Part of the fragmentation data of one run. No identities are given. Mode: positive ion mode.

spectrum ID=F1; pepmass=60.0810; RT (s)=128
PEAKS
(60.0810,100) (54.0059,3)

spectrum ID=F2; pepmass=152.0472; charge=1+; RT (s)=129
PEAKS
(152.0473,100) (110.0715,1) (110.0601,5) (59.0732,24) (58.0654,14)

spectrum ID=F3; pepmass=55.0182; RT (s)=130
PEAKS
(55.0182,32) (53.0389,100) (53.0026,44)

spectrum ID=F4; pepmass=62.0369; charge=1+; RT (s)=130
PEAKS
(62.0432,100) (62.0369,57) (62.0321,20) (61.1195,2)

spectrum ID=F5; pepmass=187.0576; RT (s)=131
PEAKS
(187.0579,100) (163.9402,10) (162.9684,7) (144.9607,24) (105.9348,9) (100.1240,5)
(88.0215,81) (83.0856,11) (55.9347,6)

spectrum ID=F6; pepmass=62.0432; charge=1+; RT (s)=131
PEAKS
(62.0433,100) (62.0369,68) (62.0323,19) (61.9796,2)

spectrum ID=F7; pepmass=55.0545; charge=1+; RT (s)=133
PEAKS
(55.0546,100) (53.0389,39) (53.0026,16)

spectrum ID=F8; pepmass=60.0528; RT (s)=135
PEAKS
(60.0528,100) (54.0059,1)

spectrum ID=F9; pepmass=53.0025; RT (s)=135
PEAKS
(53.0388,12) (53.0026,100)

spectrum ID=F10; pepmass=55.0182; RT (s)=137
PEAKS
(55.0182,33) (53.0390,100) (53.0026,49) (51.0233,6)

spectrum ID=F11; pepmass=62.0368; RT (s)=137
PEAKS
(62.0369,100) (59.1365,2)

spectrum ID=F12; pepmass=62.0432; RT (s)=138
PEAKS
(62.0432,100) (58.0403,2)

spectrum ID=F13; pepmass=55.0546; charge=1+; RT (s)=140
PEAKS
(55.0545,100) (53.0389,36) (53.0025,16) (51.0232,2)

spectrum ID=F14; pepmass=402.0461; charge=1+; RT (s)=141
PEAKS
(358.0570,33) (305.0295,52) (300.0270,33) (287.0194,100) (256.0374,16) (247.0006,23)
(243.0300,79) (216.9904,65) (203.0117,20) (202.0027,58) (186.9800,19) (185.9726,41)
(161.9725,13) (159.9694,12)

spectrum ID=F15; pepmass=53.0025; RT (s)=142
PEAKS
(53.0389,12) (53.0026,100)

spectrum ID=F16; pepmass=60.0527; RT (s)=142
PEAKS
(60.0528,100) (54.0058,1)

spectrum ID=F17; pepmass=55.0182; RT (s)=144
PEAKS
(55.0182,36) (53.0389,100) (53.0025,49) (51.0233,5)

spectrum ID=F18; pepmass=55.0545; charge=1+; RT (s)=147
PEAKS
(55.0545,100) (53.0389,32) (53.0025,15) (51.0234,2)

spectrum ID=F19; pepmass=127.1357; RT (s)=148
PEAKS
(110.0712,48) (85.0760,100) (68.0495,10)

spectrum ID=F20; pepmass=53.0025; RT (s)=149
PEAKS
(53.0388,11) (53.0025,100)

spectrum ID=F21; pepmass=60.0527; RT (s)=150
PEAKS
(60.0528,100) (54.0059,1)

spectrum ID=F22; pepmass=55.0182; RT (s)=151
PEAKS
(55.0182,31) (53.0389,100) (53.0137,5) (53.0025,39) (51.0232,5)

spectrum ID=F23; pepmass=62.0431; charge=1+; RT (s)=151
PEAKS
(62.0432,100) (58.5317,3) (56.1042,2) (51.1718,2) (50.0970,2)

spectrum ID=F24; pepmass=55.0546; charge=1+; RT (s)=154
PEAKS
(55.0546,100) (53.0389,37) (53.0025,14) (51.0233,2)

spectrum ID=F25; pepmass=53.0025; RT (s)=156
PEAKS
(53.0389,14) (53.0026,100)

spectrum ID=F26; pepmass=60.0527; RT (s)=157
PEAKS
(60.0527,100) (54.0059,1)

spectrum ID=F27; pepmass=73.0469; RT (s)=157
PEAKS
(58.0609,20) (57.0576,7) (56.0579,100) (55.0546,82)

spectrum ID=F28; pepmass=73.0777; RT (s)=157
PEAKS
(58.0609,18) (57.0575,7) (56.0579,100) (55.0545,82)

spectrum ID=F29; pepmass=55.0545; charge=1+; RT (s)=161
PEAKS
(55.0546,100) (53.0389,36) (53.0026,16) (51.0232,2)

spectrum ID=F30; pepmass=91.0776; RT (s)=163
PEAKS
(91.0776,25) (81.0003,7) (79.0210,10) (73.0467,35) (72.9371,100) (65.0388,8)
(62.9899,6) (61.0107,5) (59.0324,61)

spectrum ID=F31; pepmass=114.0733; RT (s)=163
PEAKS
(108.9583,15) (91.0573,16) (90.9477,64) (72.9371,100) (72.0808,4) (70.0652,52)

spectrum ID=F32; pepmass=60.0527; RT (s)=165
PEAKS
(60.0527,100) (55.0992,1)

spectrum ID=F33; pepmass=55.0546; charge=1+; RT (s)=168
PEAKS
(55.0546,100) (53.0389,37) (53.0026,18)

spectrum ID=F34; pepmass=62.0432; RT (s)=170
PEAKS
(62.0432,100) (59.5214,7)

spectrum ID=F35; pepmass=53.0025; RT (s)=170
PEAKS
(53.0025,100) (51.0233,3) (50.0154,1)

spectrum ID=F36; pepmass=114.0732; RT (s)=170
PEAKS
(108.9583,18) (91.0573,21) (90.9476,62) (73.0468,5) (72.9371,100) (72.0808,5)

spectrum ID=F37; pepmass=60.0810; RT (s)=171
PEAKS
(60.0810,66) (60.0527,83) (60.0447,100) (59.9612,1)

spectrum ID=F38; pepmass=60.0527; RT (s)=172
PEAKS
(60.0528,100) (54.0057,2) (53.9368,1)

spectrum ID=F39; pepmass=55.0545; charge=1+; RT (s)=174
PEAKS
(55.0545,100) (53.0389,36) (53.0138,2) (53.0026,17) (51.0233,2)

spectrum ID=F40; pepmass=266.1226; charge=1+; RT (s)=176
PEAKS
(266.1245,10) (243.1070,49) (241.0910,100) (225.0607,5) (199.0441,51) (197.0285,18)
(187.0443,5) (185.0290,11) (156.9973,32) (148.1757,5) (142.9814,7) (116.9665,8)

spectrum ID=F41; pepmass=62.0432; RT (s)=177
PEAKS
(62.0432,100) (59.5215,5)

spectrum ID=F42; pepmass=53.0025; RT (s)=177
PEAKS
(53.0026,100) (51.0233,3) (50.0155,1)

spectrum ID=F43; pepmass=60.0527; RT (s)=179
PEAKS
(60.0810,65) (60.0527,72) (60.0446,100)

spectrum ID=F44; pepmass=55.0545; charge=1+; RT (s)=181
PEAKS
(55.0546,100) (53.0389,37) (53.0139,2) (53.0026,14) (51.0234,2)

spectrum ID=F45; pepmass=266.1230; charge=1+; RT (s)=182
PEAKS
(266.1239,6) (243.1071,52) (241.0911,100) (237.7608,5) (201.0598,6) (199.0442,53)
(197.0288,17) (185.0294,12) (178.0753,5) (156.9976,33) (142.9820,16) (116.9658,6)

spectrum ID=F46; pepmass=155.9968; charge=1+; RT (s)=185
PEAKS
(155.9961,4) (148.0280,100) (146.0123,5) (132.9582,5) (130.0175,48) (128.0018,9)
(119.9971,11) (110.0712,11) (101.9862,16) (83.9756,31) (56.9650,59)

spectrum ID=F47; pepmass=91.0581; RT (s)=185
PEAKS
(91.0581,77) (81.0002,5) (79.0210,6) (73.0468,21) (72.9371,100) (65.0387,5)
(56.9650,6) (55.9346,4)

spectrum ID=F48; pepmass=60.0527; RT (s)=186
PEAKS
(60.0527,100) (55.9988,1)

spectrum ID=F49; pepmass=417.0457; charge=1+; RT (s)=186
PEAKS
(301.0124,4) (288.0031,20) (216.0188,25) (203.9830,7) (198.0087,21) (190.0035,100)
(177.9674,8) (176.9719,6) (171.9930,19) (143.9980,11) (142.0186,5)

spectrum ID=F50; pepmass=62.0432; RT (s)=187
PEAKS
(62.0432,100) (59.5871,4) (59.5214,3)

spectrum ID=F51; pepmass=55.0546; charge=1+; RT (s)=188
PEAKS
(55.0546,100) (53.0389,39) (53.0025,16) (51.0234,2)

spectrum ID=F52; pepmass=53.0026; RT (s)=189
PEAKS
(53.0025,100) (51.0233,2) (50.0155,1)

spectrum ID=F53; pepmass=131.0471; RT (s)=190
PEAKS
(85.0476,100) (84.0444,28)

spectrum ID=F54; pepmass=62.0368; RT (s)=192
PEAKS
(62.0369,100) (59.5214,6) (58.5069,5) (52.5478,5)

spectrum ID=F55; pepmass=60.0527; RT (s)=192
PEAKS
(60.0527,100) (50.6753,1)

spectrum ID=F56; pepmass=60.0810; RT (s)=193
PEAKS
(60.0810,62) (60.0528,100) (60.0447,90)

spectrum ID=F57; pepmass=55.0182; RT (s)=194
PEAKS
(55.0182,15) (53.0389,100) (53.0026,48)

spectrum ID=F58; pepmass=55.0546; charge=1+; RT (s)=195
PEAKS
(55.0546,100) (53.0389,34) (53.0025,17) (51.0233,1)

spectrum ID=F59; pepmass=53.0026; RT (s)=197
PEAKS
(53.0026,100) (51.0233,2) (50.0155,1)

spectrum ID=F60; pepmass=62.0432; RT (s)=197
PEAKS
(62.0432,100) (62.0369,55) (62.0322,18) (61.9793,3)

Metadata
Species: Homo sapiens
Preparation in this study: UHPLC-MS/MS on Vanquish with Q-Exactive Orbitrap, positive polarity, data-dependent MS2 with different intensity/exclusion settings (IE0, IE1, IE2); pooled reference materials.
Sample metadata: material: serum; method: LC-MS/MS positive, data-dependent MS2 setting IE1
Data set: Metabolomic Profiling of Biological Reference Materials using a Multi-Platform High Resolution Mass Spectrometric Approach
